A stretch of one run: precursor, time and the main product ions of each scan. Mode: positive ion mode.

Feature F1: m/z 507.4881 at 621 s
133.080[0.026], 135.111[0.036], 149.127[0.049], 156.132[0.024], 163.143[0.042]
177.107[0.022], 198.180[0.028], 219.206[0.328], 220.210[0.051], 237.217[0.291]
238.221[0.051], 239.233[0.061], 254.244[1.000], 255.248[0.156], 256.260[0.119]
257.263[0.024], 266.281[0.179], 267.285[0.038], 268.297[0.780], 269.300[0.169]
270.304[0.022], 318.238[0.021], 504.514[0.084], 505.518[0.033]

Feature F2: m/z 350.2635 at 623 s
119.080[0.153], 136.068[0.192], 150.083[0.213], 155.101[0.699], 165.107[0.151]
172.128[0.385], 183.997[0.133], 185.992[0.153], 192.095[0.213], 194.111[1.000]
195.112[0.365], 196.164[0.120], 197.044[0.152], 210.106[0.248], 220.128[0.190]
227.195[0.131], 234.145[0.197], 236.121[0.392], 237.867[0.168], 247.076[0.160]
248.125[0.187], 262.137[0.159], 276.155[0.147], 289.789[0.126], 290.168[0.120]
291.119[0.123], 299.782[0.234], 304.257[0.250]

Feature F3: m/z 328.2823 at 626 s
121.007[0.214], 121.096[0.521], 123.110[0.251], 125.090[0.279], 133.095[0.217]
135.111[0.893], 137.126[0.191], 139.106[0.287], 142.117[0.260], 147.111[0.184]
149.126[0.757], 153.122[0.276], 163.143[0.543], 167.138[0.197], 170.148[0.209]
177.158[0.350], 184.164[0.189], 191.175[0.299], 215.885[0.278], 240.265[0.877]
241.268[0.211], 247.238[0.878], 248.241[0.202], 264.265[0.250], 265.250[0.786]
282.276[1.000], 283.279[0.248], 326.376[0.507]

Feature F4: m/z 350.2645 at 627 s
136.068[0.300], 137.099[0.253], 147.113[0.270], 150.128[0.247], 155.102[0.820]
170.005[0.484], 172.128[0.313], 184.022[0.309], 192.077[0.293], 194.111[1.000]
206.111[0.514], 210.088[0.265], 210.105[0.290], 219.857[0.330], 220.125[0.537]
222.106[0.696], 231.112[0.247], 236.121[0.791], 247.075[0.316], 247.115[0.251]
250.138[0.339], 276.154[0.346], 289.792[0.256], 290.171[0.295], 304.185[0.260]
304.257[0.629], 321.214[0.251], 348.214[0.277]

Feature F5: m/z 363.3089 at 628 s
135.075[0.074], 135.110[0.084], 137.089[0.119], 149.126[0.073], 155.101[0.072]
177.108[0.076], 194.109[0.124], 222.105[0.065], 230.888[0.065], 236.136[0.101]
244.153[0.125], 252.134[0.086], 256.047[0.062], 256.259[0.170], 257.087[0.067]
266.149[0.197], 273.156[0.078], 280.147[0.091], 293.110[0.104], 294.146[0.155]
306.165[0.070], 309.213[0.081], 318.238[0.330], 319.241[0.115], 319.273[0.071]
320.253[1.000], 321.256[0.166], 327.271[0.083]

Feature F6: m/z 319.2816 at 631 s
123.111[0.121], 133.095[0.202], 133.923[0.159], 135.110[0.131], 135.921[0.114]
147.112[0.110], 152.979[0.107], 154.996[0.144], 155.102[0.107], 155.990[0.122]
157.984[0.102], 167.135[0.147], 167.912[0.155], 170.005[0.106], 172.001[0.116]
177.121[0.109], 193.153[0.119], 219.169[0.367], 220.172[0.117], 233.850[0.205]
234.855[0.153], 235.844[0.111], 242.244[0.110], 244.091[0.121], 252.229[0.111]
255.228[1.000], 256.231[0.151], 317.189[0.174]

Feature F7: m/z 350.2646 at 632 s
133.093[0.245], 137.100[0.503], 145.095[0.274], 155.101[0.624], 161.127[0.260]
164.100[0.299], 170.006[0.236], 172.855[0.229], 184.105[0.245], 194.110[1.000]
198.122[0.283], 210.105[0.342], 222.106[0.285], 222.144[0.285], 227.195[0.328]
236.121[0.611], 246.123[0.330], 246.140[0.222], 267.837[0.261], 276.153[0.286]
290.172[0.216], 299.782[0.351], 301.113[0.236], 304.186[0.223], 304.260[0.290]
321.215[0.339], 347.154[0.351], 348.194[0.416]

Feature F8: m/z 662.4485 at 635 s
133.080[0.472], 165.086[0.175], 177.107[0.406], 194.110[0.137], 205.103[0.272]
209.113[0.152], 220.126[0.247], 221.134[0.137], 247.202[0.605], 248.205[0.127]
291.229[1.000], 292.232[0.284], 302.243[0.228], 318.238[0.598], 319.242[0.110]
320.253[0.126], 332.218[0.108], 334.233[0.159], 336.250[0.256], 350.228[0.154]
350.265[0.272], 364.244[0.111], 366.259[0.372], 495.266[0.311], 496.268[0.111]
551.329[0.270], 552.332[0.137], 662.449[0.142]

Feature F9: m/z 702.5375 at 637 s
133.080[1.000], 165.086[0.140], 170.113[0.109], 177.107[0.860], 193.116[0.097]
194.110[0.128], 205.102[0.211], 209.113[0.146], 221.134[0.349], 247.201[0.511]
249.129[0.108], 265.161[0.148], 273.217[0.148], 277.214[0.107], 280.261[0.123]
291.229[0.885], 302.241[0.123], 309.188[0.095], 318.237[0.348], 319.241[0.107]
320.253[0.128], 332.217[0.108], 334.234[0.100], 364.244[0.197], 366.258[0.204]
378.222[0.122], 459.282[0.097], 503.305[0.217]

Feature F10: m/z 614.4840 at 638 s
131.064[0.051], 133.080[0.872], 134.084[0.061], 161.075[0.054], 165.086[0.161]
175.091[0.044], 177.107[0.949], 178.111[0.065], 205.102[0.099], 209.112[0.087]
221.134[0.193], 247.202[0.439], 248.205[0.054], 265.161[0.084], 273.218[0.056]
283.171[0.070], 288.251[0.046], 291.229[0.654], 292.231[0.102], 318.238[1.000]
319.242[0.193], 320.251[0.053], 327.199[0.075], 335.255[0.091], 371.225[0.114]
415.253[0.381], 416.256[0.097], 447.259[0.075]

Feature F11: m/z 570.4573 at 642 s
133.080[1.000], 134.083[0.059], 147.075[0.057], 165.086[0.146], 175.090[0.042]
177.107[0.986], 178.110[0.082], 195.118[0.058], 205.103[0.044], 209.113[0.124]
221.134[0.186], 239.145[0.098], 247.202[0.384], 248.206[0.052], 265.162[0.049]
266.281[0.111], 267.283[0.046], 283.172[0.120], 284.292[0.204], 291.229[0.480]
292.232[0.049], 327.199[0.143], 335.255[0.037], 371.226[0.466], 372.229[0.099]
403.232[0.127], 504.514[0.110], 505.518[0.041]

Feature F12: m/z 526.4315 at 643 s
133.080[1.000], 134.083[0.060], 151.090[0.029], 165.085[0.130], 170.112[0.032]
177.107[0.743], 178.111[0.085], 195.118[0.069], 209.113[0.111], 221.135[0.161]
239.145[0.181], 247.202[0.207], 248.204[0.026], 250.249[0.052], 263.233[0.032]
277.212[0.031], 283.172[0.220], 284.175[0.034], 291.229[0.304], 292.233[0.038]
311.210[0.027], 327.199[0.754], 328.203[0.101], 359.204[0.109], 370.214[0.026]
506.529[0.026], 522.427[0.030], 524.349[0.062]

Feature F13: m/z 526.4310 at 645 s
121.060[0.029], 133.080[1.000], 134.083[0.052], 165.085[0.177], 177.107[0.670]
178.110[0.040], 194.111[0.032], 195.117[0.082], 205.102[0.027], 209.113[0.101]
221.134[0.118], 239.145[0.136], 247.202[0.300], 248.205[0.027], 263.233[0.035]
268.297[0.026], 280.260[0.027], 283.173[0.211], 284.176[0.025], 291.229[0.344]
292.232[0.048], 315.177[0.037], 327.199[0.667], 328.203[0.119], 329.204[0.028]
359.205[0.120], 365.257[0.055], 524.349[0.328]

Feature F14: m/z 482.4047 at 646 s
133.080[0.882], 134.084[0.072], 151.091[0.047], 165.085[0.069], 168.133[0.047]
170.112[0.050], 177.107[0.788], 178.111[0.055], 195.118[0.236], 207.028[0.105]
209.113[0.062], 223.059[0.264], 225.038[0.055], 239.145[0.311], 247.203[0.129]
267.204[0.131], 277.212[0.050], 281.048[0.271], 282.049[0.084], 283.045[0.048]
283.172[0.879], 284.175[0.151], 291.228[0.122], 299.059[0.085], 315.177[0.104]
341.279[0.057], 355.068[0.054], 480.514[1.000]

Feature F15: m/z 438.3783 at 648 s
133.080[1.000], 134.083[0.071], 141.954[0.030], 151.091[0.156], 154.117[0.119]
158.006[0.034], 170.004[0.056], 170.112[0.027], 171.144[0.116], 177.107[0.432]
178.111[0.041], 182.149[0.033], 183.169[0.028], 184.164[0.028], 194.112[0.031]
195.118[0.286], 196.121[0.028], 227.196[0.039], 239.145[0.904], 240.149[0.088]
247.202[0.038], 270.239[0.030], 277.215[0.041], 279.231[0.044], 338.150[0.038]
340.318[0.030], 352.674[0.031], 364.208[0.027]

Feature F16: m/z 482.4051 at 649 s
121.058[0.041], 133.080[0.351], 154.116[0.029], 165.085[0.122], 165.122[0.025]
170.111[0.049], 177.107[0.273], 195.118[0.091], 209.112[0.051], 223.061[0.025]
226.248[0.027], 239.145[0.101], 240.264[0.029], 245.224[0.030], 247.202[0.119]
267.205[0.038], 277.212[0.053], 280.259[0.026], 281.048[0.035], 281.219[0.025]
283.172[0.341], 283.261[0.035], 284.175[0.062], 284.948[0.025], 291.229[0.105]
315.177[0.080], 341.279[0.031], 480.513[1.000]

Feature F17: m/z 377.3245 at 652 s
133.080[0.363], 137.102[0.258], 147.111[0.144], 151.091[0.136], 154.117[0.134]
155.102[0.244], 157.009[0.131], 170.006[0.152], 172.021[0.131], 183.997[0.151]
190.082[0.737], 190.155[0.282], 194.110[0.203], 195.117[0.962], 210.105[0.235]
227.198[0.149], 251.044[0.365], 255.229[0.285], 270.239[0.136], 279.157[0.140]
284.266[0.136], 308.197[0.176], 332.218[1.000], 334.234[0.144], 340.356[0.217]
361.305[0.169], 374.303[0.145], 374.377[0.152]

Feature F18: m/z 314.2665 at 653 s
119.080[0.238], 121.095[0.313], 123.075[0.263], 131.081[0.366], 133.095[0.339]
133.925[0.344], 135.110[0.479], 137.090[0.310], 147.112[0.319], 149.128[0.229]
151.107[0.244], 153.123[0.226], 155.100[0.373], 165.122[0.370], 169.117[0.381]
172.128[0.217], 173.128[0.299], 179.138[0.379], 183.133[0.237], 219.170[0.468]
233.852[0.244], 247.201[0.317], 255.228[1.000], 270.276[0.262], 277.215[0.247]
284.163[0.538], 312.323[0.631], 312.360[0.382]

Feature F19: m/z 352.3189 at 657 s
121.095[0.293], 133.080[0.270], 133.094[0.333], 135.110[0.304], 137.102[0.875]
147.112[0.393], 148.019[0.347], 149.127[0.313], 151.091[0.378], 154.117[0.448]
159.111[0.256], 161.127[0.478], 163.142[0.420], 164.867[0.251], 169.116[0.259]
172.109[0.397], 181.155[0.303], 194.111[0.845], 198.085[0.591], 204.083[0.838]
234.104[0.248], 236.122[1.000], 248.120[0.463], 254.150[0.478], 254.865[0.258]
293.207[0.309], 335.292[0.383], 349.181[0.701]

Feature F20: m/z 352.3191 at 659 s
119.079[0.418], 135.110[0.616], 137.101[1.000], 149.127[0.578], 151.108[0.392]
153.121[0.400], 155.101[0.428], 167.137[0.458], 177.121[0.474], 179.137[0.400]
194.110[0.744], 195.168[0.798], 198.086[0.806], 204.082[0.596], 206.111[0.466]
220.127[0.528], 222.106[0.558], 236.122[0.936], 248.122[0.932], 249.143[0.628]
250.144[0.432], 254.151[0.466], 254.864[0.656], 262.137[0.386], 289.287[0.422]
299.781[0.392], 349.182[0.772], 350.225[0.642]

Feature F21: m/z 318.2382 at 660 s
121.096[0.244], 133.924[0.257], 135.110[0.118], 135.920[0.279], 137.089[0.278]
149.129[0.137], 155.100[0.242], 158.005[0.168], 165.086[0.112], 166.998[0.104]
168.014[0.136], 169.012[0.232], 170.005[0.181], 172.021[0.114], 181.152[0.110]
182.004[0.120], 183.998[0.130], 184.135[0.106], 219.169[0.362], 233.851[0.365]
244.044[0.128], 255.228[1.000], 256.234[0.142], 256.260[0.496], 262.221[0.109]
301.261[0.114], 315.179[0.130], 318.239[0.273]

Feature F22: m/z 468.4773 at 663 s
133.080[0.149], 152.101[0.061], 154.117[0.117], 155.101[0.092], 170.112[0.292]
171.144[0.093], 172.128[0.060], 177.106[0.060], 226.249[1.000], 227.253[0.124]
241.212[0.344], 244.259[0.358], 245.221[0.074], 254.151[0.113], 254.281[0.574]
255.286[0.097], 256.166[0.303], 257.170[0.054], 269.245[0.604], 270.245[0.158]
272.292[0.226], 280.260[0.060], 283.172[0.073], 424.450[0.084], 466.366[0.319]
466.500[0.265], 466.535[0.135], 468.476[0.312]

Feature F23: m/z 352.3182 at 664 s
121.096[0.074], 123.112[0.074], 137.101[0.067], 142.116[0.113], 149.127[0.076]
150.084[0.086], 151.091[0.165], 163.106[0.070], 164.101[0.104], 165.106[0.085]
186.086[0.478], 194.110[0.272], 198.086[0.770], 212.103[0.116], 222.107[0.137]
227.198[0.088], 232.127[0.068], 236.122[0.290], 246.143[0.119], 248.121[0.225]
249.144[0.108], 254.151[1.000], 254.864[0.155], 276.155[0.082], 293.208[0.170]
304.185[0.070], 349.178[0.124], 350.228[0.122]

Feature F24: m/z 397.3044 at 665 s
125.101[0.040], 133.079[0.036], 139.117[0.041], 140.137[0.089], 142.117[0.043]
156.096[0.031], 158.148[0.117], 181.165[1.000], 182.151[0.035], 182.169[0.130]
188.159[0.047], 195.118[0.041], 195.180[0.198], 209.160[0.233], 212.160[0.042]
223.176[0.027], 227.171[0.056], 256.260[0.050], 283.235[0.293], 283.259[0.096]
284.239[0.060], 296.291[0.064], 298.235[0.054], 311.293[0.363], 312.295[0.093]
326.304[0.035], 346.180[0.029], 379.313[0.035]

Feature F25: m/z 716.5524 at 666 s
131.064[0.065], 133.080[0.827], 175.092[0.084], 177.107[1.000], 178.111[0.092]
194.111[0.114], 210.104[0.067], 220.125[0.078], 221.135[0.240], 222.138[0.087]
265.161[0.095], 279.228[0.106], 290.209[0.083], 294.242[0.069], 296.256[0.129]
302.244[0.135], 318.238[0.350], 332.216[0.073], 334.233[0.086], 336.248[0.087]
354.172[0.079], 364.245[0.085], 366.259[0.204], 374.301[0.090], 378.223[0.088]
424.450[0.092], 503.307[0.340], 504.310[0.104]

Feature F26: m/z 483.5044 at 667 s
133.080[0.057], 154.117[0.025], 156.097[0.025], 165.086[0.020], 177.108[0.041]
226.248[0.137], 227.252[0.024], 244.260[0.050], 245.223[0.027], 256.260[0.073]
263.233[0.030], 277.214[0.034], 279.228[0.027], 283.173[0.059], 283.260[0.131]
291.229[0.024], 480.514[1.000], 481.517[0.430], 483.505[0.478]

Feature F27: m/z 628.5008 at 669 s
133.080[0.213], 155.102[0.047], 170.112[0.029], 172.128[0.030], 177.107[0.265]
178.111[0.031], 194.110[0.029], 195.132[0.066], 220.126[0.054], 221.133[0.088]
245.223[0.027], 261.218[0.040], 263.233[0.059], 277.214[0.038], 279.230[0.070]
280.260[0.080], 283.171[0.045], 296.255[0.052], 318.238[1.000], 319.242[0.156]
320.250[0.028], 327.200[0.041], 332.218[0.082], 334.234[0.100], 336.249[0.167]
371.224[0.040], 415.254[0.151], 416.255[0.044]

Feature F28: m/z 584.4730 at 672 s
133.080[0.957], 134.083[0.058], 155.101[0.072], 172.126[0.046], 175.091[0.056]
177.107[1.000], 178.111[0.069], 195.118[0.057], 221.134[0.250], 239.145[0.083]
255.228[0.054], 256.260[0.275], 265.163[0.046], 280.261[0.059], 282.278[0.066]
283.172[0.099], 283.262[0.066], 288.251[0.138], 289.253[0.047], 290.206[0.210]
292.222[0.046], 298.308[0.068], 311.292[0.092], 318.239[0.270], 327.199[0.275]
371.226[0.634], 372.230[0.120], 582.584[0.090]

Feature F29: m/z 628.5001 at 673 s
133.080[0.213], 155.101[0.047], 170.112[0.035], 172.128[0.040], 177.107[0.237]
186.143[0.032], 195.133[0.090], 220.126[0.074], 221.134[0.086], 245.222[0.054]
261.218[0.071], 263.234[0.077], 277.214[0.065], 279.229[0.069], 280.261[0.065]
294.239[0.034], 296.255[0.036], 302.242[0.033], 318.238[1.000], 319.241[0.201]
320.252[0.038], 332.217[0.083], 334.233[0.187], 335.236[0.043], 336.248[0.154]
337.253[0.031], 371.227[0.039], 415.253[0.094]

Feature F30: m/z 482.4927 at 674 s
226.249[1.000], 227.252[0.156], 244.260[0.331], 245.263[0.054], 283.260[0.564]
284.264[0.109], 480.514[0.126], 482.493[0.242]

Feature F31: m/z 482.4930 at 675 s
226.249[1.000], 227.252[0.149], 244.260[0.335], 245.263[0.048], 283.260[0.576]
284.264[0.116], 480.514[0.162], 482.493[0.242]

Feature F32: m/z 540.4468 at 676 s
133.080[1.000], 134.083[0.100], 177.107[0.916], 178.110[0.079], 194.110[0.079]
195.118[0.095], 210.106[0.219], 220.126[0.073], 221.134[0.164], 239.145[0.280]
254.281[0.090], 256.260[0.962], 257.264[0.161], 265.249[0.069], 280.260[0.123]
282.276[0.637], 283.172[0.245], 283.261[0.170], 283.276[0.111], 284.291[0.072]
311.173[0.186], 311.292[0.088], 313.270[0.072], 327.199[0.893], 328.202[0.124]
329.218[0.068], 537.579[0.080], 538.328[0.606]

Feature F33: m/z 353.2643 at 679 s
123.075[0.166], 137.102[0.170], 145.095[0.150], 149.090[0.147], 163.105[0.164]
169.117[0.178], 177.123[0.144], 192.096[0.138], 194.110[1.000], 206.111[0.150]
210.107[0.183], 220.126[0.278], 222.106[0.408], 234.105[0.357], 236.122[0.777]
246.142[0.167], 248.122[0.551], 250.138[0.230], 254.864[0.146], 275.200[0.155]
276.155[0.219], 278.151[0.191], 290.169[0.150], 293.210[0.152], 310.167[0.599]
311.170[0.173], 328.179[0.141], 350.228[0.378]

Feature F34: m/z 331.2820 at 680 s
121.096[0.296], 135.111[0.283], 137.126[0.206], 139.106[0.260], 142.983[0.248]
145.097[0.196], 147.111[0.200], 149.091[0.204], 149.127[0.284], 151.106[0.241]
153.122[0.277], 155.100[0.281], 161.126[0.233], 163.107[0.266], 163.143[0.222]
165.122[0.333], 169.118[0.217], 170.006[0.432], 179.138[0.457], 184.021[0.403]
193.153[0.271], 195.134[0.217], 206.110[0.597], 220.126[1.000], 240.263[0.318]
277.214[0.239], 282.275[0.313], 327.380[0.269]

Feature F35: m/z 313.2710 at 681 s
119.081[0.145], 121.095[0.181], 131.079[0.146], 133.095[0.149], 135.074[0.159]
135.111[0.126], 137.090[0.096], 141.121[0.111], 144.976[0.098], 145.095[0.138]
147.111[0.109], 149.089[0.188], 149.127[0.176], 151.106[0.182], 155.101[0.153]
155.990[0.126], 163.107[0.126], 165.122[0.377], 169.116[0.231], 172.127[0.114]
175.142[0.113], 179.138[0.209], 219.169[0.098], 247.201[1.000], 255.228[0.584]
256.259[0.306], 275.197[0.117], 293.208[0.192]

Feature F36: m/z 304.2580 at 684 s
113.054[0.123], 135.110[0.151], 138.047[0.114], 148.071[0.160], 151.058[0.131]
155.989[0.154], 158.005[0.112], 161.126[0.151], 163.106[0.187], 165.073[0.243]
170.873[0.150], 172.000[0.143], 177.158[0.136], 190.117[0.169], 199.164[0.113]
208.127[0.560], 212.233[1.000], 219.171[0.109], 242.076[0.123], 246.182[0.160]
250.177[0.432], 268.260[0.344], 288.229[0.501], 291.191[0.184], 301.167[0.114]
301.263[0.123], 302.187[0.120], 302.262[0.123]

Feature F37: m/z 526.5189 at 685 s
133.080[0.020], 177.107[0.020], 255.229[0.020], 268.297[0.019], 270.276[0.815]
271.280[0.147], 283.260[0.755], 284.264[0.141], 288.287[0.038], 298.308[0.022]
506.529[0.029], 526.520[1.000]

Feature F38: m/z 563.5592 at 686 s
135.110[0.023], 149.127[0.034], 163.143[0.029], 170.149[0.021], 177.159[0.023]
184.165[0.020], 212.197[0.026], 226.212[0.024], 247.238[0.269], 248.242[0.050]
265.249[0.278], 266.253[0.047], 266.281[0.023], 282.276[1.000], 283.280[0.185]
284.291[0.055], 504.514[0.023]

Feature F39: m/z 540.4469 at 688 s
133.080[0.169], 177.107[0.132], 194.110[0.031], 239.145[0.040], 241.212[0.256]
242.216[0.064], 247.239[0.103], 254.280[0.040], 255.229[0.036], 256.260[1.000]
257.263[0.226], 265.249[0.056], 280.262[0.060], 282.276[0.534], 283.171[0.031]
283.260[0.542], 284.257[0.263], 284.291[0.083], 285.260[0.036], 300.286[0.033]
302.266[0.070], 311.291[0.039], 326.303[0.257], 327.200[0.126], 327.306[0.066]
344.314[0.068], 538.330[0.062], 538.556[0.045]

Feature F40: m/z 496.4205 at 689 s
133.080[0.459], 155.102[0.073], 170.112[0.084], 177.107[0.455], 195.117[0.104]
197.220[0.070], 226.248[0.155], 239.145[0.147], 245.223[0.080], 254.280[1.000]
255.284[0.251], 256.259[0.072], 261.217[0.073], 262.250[0.163], 263.233[0.113]
269.245[0.511], 270.244[0.100], 272.292[0.345], 277.213[0.096], 280.261[0.094]
283.172[0.499], 284.175[0.077], 291.156[0.094], 297.276[0.138], 298.272[0.089]
346.273[0.068], 493.518[0.074], 494.529[0.669]

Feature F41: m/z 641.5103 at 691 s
125.090[0.090], 152.101[0.115], 153.121[0.089], 155.101[0.346], 169.117[0.107]
170.112[0.281], 172.128[0.183], 194.111[0.157], 198.145[0.099], 220.126[0.346]
245.223[0.526], 246.226[0.110], 261.218[0.131], 263.234[0.712], 264.237[0.120]
277.213[0.141], 279.229[0.213], 280.261[0.731], 281.263[0.160], 283.260[0.258]
296.256[0.124], 302.243[0.175], 311.292[0.250], 318.238[1.000], 319.242[0.176]
332.217[0.146], 334.233[0.133], 350.227[0.167]

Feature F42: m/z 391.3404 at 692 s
114.086[0.172], 119.079[0.176], 121.094[0.136], 133.080[0.507], 149.018[0.373]
156.133[0.486], 158.148[1.000], 167.101[0.141], 170.006[0.160], 177.107[0.358]
195.117[0.462], 197.089[0.140], 226.211[0.161], 227.198[0.140], 228.134[0.131]
245.223[0.161], 251.042[0.205], 256.260[0.337], 275.193[0.132], 302.243[0.150]
332.218[0.128], 342.150[0.128], 346.231[0.139], 348.211[0.221], 352.392[0.177]
388.393[0.316], 389.246[0.251], 389.398[0.144]

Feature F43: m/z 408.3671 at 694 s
133.080[0.610], 151.090[0.247], 156.133[1.000], 158.005[0.171], 164.137[0.201]
167.988[0.168], 170.007[0.154], 170.185[0.550], 172.164[0.484], 174.143[0.534]
177.107[0.206], 180.171[0.182], 194.186[0.338], 195.117[0.783], 195.181[0.508]
206.186[0.229], 239.232[0.142], 248.234[0.272], 250.249[0.158], 256.260[0.437]
312.287[0.275], 316.223[0.140], 318.238[0.179], 361.320[0.520], 362.321[0.175]
405.172[0.167], 405.261[0.242], 405.309[0.286]

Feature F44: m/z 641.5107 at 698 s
141.085[0.151], 153.085[0.121], 155.101[0.361], 158.112[0.133], 170.112[0.363]
172.128[0.253], 194.111[0.118], 206.110[0.127], 220.127[0.252], 245.222[0.664]
246.226[0.152], 261.218[0.134], 263.233[0.850], 264.237[0.156], 277.214[0.149]
279.229[0.191], 280.260[0.919], 281.264[0.183], 283.260[0.287], 296.255[0.121]
302.243[0.134], 311.291[0.311], 312.295[0.099], 318.238[1.000], 319.241[0.189]
332.217[0.097], 334.233[0.147], 350.229[0.130]

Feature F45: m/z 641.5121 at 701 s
153.085[0.101], 155.101[0.288], 158.112[0.130], 161.127[0.116], 170.112[0.207]
172.128[0.180], 194.110[0.117], 206.110[0.162], 220.126[0.273], 236.121[0.120]
245.223[0.527], 261.218[0.160], 263.233[0.720], 264.237[0.106], 277.213[0.160]
279.229[0.171], 280.260[0.738], 281.264[0.133], 283.261[0.445], 296.255[0.125]
302.242[0.122], 311.292[0.303], 318.238[1.000], 319.241[0.146], 332.218[0.185]
334.233[0.155], 350.227[0.158], 354.335[0.101]

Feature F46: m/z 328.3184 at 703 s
119.080[0.196], 121.095[0.210], 123.111[0.161], 125.090[0.165], 133.095[0.178]
135.112[0.116], 147.111[0.223], 149.090[0.125], 149.127[0.200], 151.106[0.113]
155.102[0.114], 161.127[0.196], 165.121[0.137], 175.142[0.112], 179.138[0.232]
186.217[0.214], 215.885[0.346], 217.881[0.176], 219.206[0.116], 230.861[0.133]
232.855[0.122], 240.265[0.152], 245.222[0.221], 270.276[0.230], 284.292[0.142]
310.307[0.180], 311.294[0.110], 326.375[1.000]

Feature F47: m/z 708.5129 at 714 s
194.110[0.021], 283.261[0.025], 291.229[0.040], 318.238[0.023], 366.260[0.055]
495.266[0.312], 496.269[0.098], 551.329[0.881], 552.332[0.337], 553.336[0.062]
607.392[1.000], 608.396[0.417], 609.398[0.114], 663.455[0.400], 664.458[0.172]
665.461[0.048]

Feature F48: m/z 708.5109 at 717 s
283.260[0.020], 291.229[0.037], 311.292[0.047], 318.236[0.023], 366.260[0.048]
495.266[0.349], 496.269[0.123], 551.329[0.914], 552.332[0.351], 553.336[0.057]
607.391[1.000], 608.395[0.395], 609.398[0.105], 663.454[0.415], 664.458[0.194]
665.461[0.040]

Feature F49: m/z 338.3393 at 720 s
121.096[0.263], 133.096[0.184], 135.111[0.479], 145.096[0.214], 149.091[0.181]
149.127[0.348], 151.106[0.155], 153.122[0.239], 154.116[0.263], 159.112[0.192]
163.143[0.217], 169.116[0.178], 173.126[0.193], 184.021[0.158], 206.110[0.335]
219.207[0.192], 220.127[1.000], 221.129[0.252], 240.228[0.271], 243.207[0.236]
256.258[0.154], 261.219[0.271], 278.246[0.373], 279.227[0.253], 280.261[0.203]
295.272[0.407], 296.290[0.169], 336.248[0.496]

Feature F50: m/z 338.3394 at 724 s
121.096[0.322], 123.111[0.164], 125.089[0.155], 135.111[0.334], 147.111[0.143]
149.127[0.311], 159.111[0.199], 161.129[0.153], 169.117[0.197], 170.005[0.252]
173.126[0.150], 177.158[0.265], 206.110[0.365], 219.205[0.236], 220.126[1.000]
221.128[0.151], 233.222[0.214], 240.228[0.253], 251.234[0.151], 256.259[0.271]
261.220[0.189], 277.215[0.141], 278.247[0.215], 280.261[0.191], 284.291[0.187]
295.270[0.344], 296.293[0.141], 336.249[0.380]

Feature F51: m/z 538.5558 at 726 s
254.281[1.000], 255.284[0.170], 256.260[0.029], 268.297[0.022], 272.292[0.288]
273.295[0.059], 282.276[0.058], 283.260[0.056], 296.328[0.075], 297.332[0.026]
311.292[0.500], 312.295[0.109], 534.561[0.090], 535.325[0.040], 535.565[0.091]
536.574[0.048], 538.556[0.480]

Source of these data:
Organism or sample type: Aspergillus fumigatus
Mass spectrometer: impact II
This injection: strain: CBS144.89; medium: YPD
Title: Aspergillus fumigatus CBS144.89 in different media
Keywords: Aspergillus fumigatus, Aspergillus, Aspergillus nidulans FGSC A4
